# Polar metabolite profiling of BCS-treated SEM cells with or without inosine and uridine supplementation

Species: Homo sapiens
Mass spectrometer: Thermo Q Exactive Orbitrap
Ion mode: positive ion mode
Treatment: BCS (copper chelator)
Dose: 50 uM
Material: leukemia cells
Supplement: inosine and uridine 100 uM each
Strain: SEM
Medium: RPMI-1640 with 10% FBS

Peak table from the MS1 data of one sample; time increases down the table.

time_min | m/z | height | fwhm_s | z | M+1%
7.65 | 397.043 | 2.2e5 | 13 | - | -
7.65 | 722.507 | 2.2e5 | 43 | - | -
7.65 | 283.078 | 2.2e5 | 57 | - | -
7.65 | 137.023 | 2.0e5 | 9 | - | -
7.65 | 157.050 | 1.9e5 | 7 | - | -
7.65 | 310.310 | 1.9e5 | 11 | - | -
7.65 | 298.039 | 1.7e5 | 13 | - | -
7.65 | 246.061 | 1.6e5 | 15 | - | -
7.65 | 297.100 | 1.4e5 | 13 | - | -
7.67 | 395.047 | 6.5e5 | 15 | - | -
7.67 | 191.055 | 4.7e5 | 9 | - | -
7.67 | 184.082 | 4.7e5 | 7 | - | -
7.67 | 197.044 | 4.6e5 | 17 | - | -
7.67 | 113.023 | 4.4e5 | 7 | - | -
7.67 | 157.013 | 3.5e5 | 15 | - | -
7.67 | 181.049 | 3.3e5 | 11 | - | -
7.67 | 190.071 | 3.3e5 | 10 | - | -
7.67 | 335.091 | 3.2e5 | 29 | - | -
7.67 | 415.028 | 3.0e5 | 22 | - | -
7.67 | 603.065 | 3.0e5 | 14 | - | -
7.67 | 97.028 | 3.0e5 | 14 | - | -
7.67 | 79.229 | 3.0e5 | 11 | - | -
7.67 | 405.100 | 2.8e5 | 52 | - | -
7.67 | 79.451 | 2.7e5 | 9 | - | -
7.67 | 95.013 | 2.7e5 | 11 | - | -
7.67 | 198.185 | 2.5e5 | 104 | - | -
7.67 | 452.044 | 2.5e5 | 13 | - | -
7.67 | 656.069 | 2.5e5 | 14 | - | -
7.67 | 217.071 | 2.4e5 | 18 | - | -
7.67 | 431.147 | 2.4e5 | 9 | - | -
7.67 | 151.096 | 2.3e5 | 109 | - | -
7.67 | 609.056 | 2.2e5 | 11 | - | -
7.67 | 101.115 | 2.0e5 | 36 | - | -
7.67 | 78.785 | 1.3e5 | 8 | - | -
7.69 | 129.018 | 8.5e5 | 11 | - | -
7.69 | 132.026 | 8.4e5 | 18 | - | -
7.69 | 243.050 | 8.0e5 | 15 | - | -
7.69 | 287.043 | 7.6e5 | 15 | - | -
7.69 | 167.045 | 7.2e5 | 11 | - | -
7.69 | 415.084 | 6.7e5 | 13 | - | -
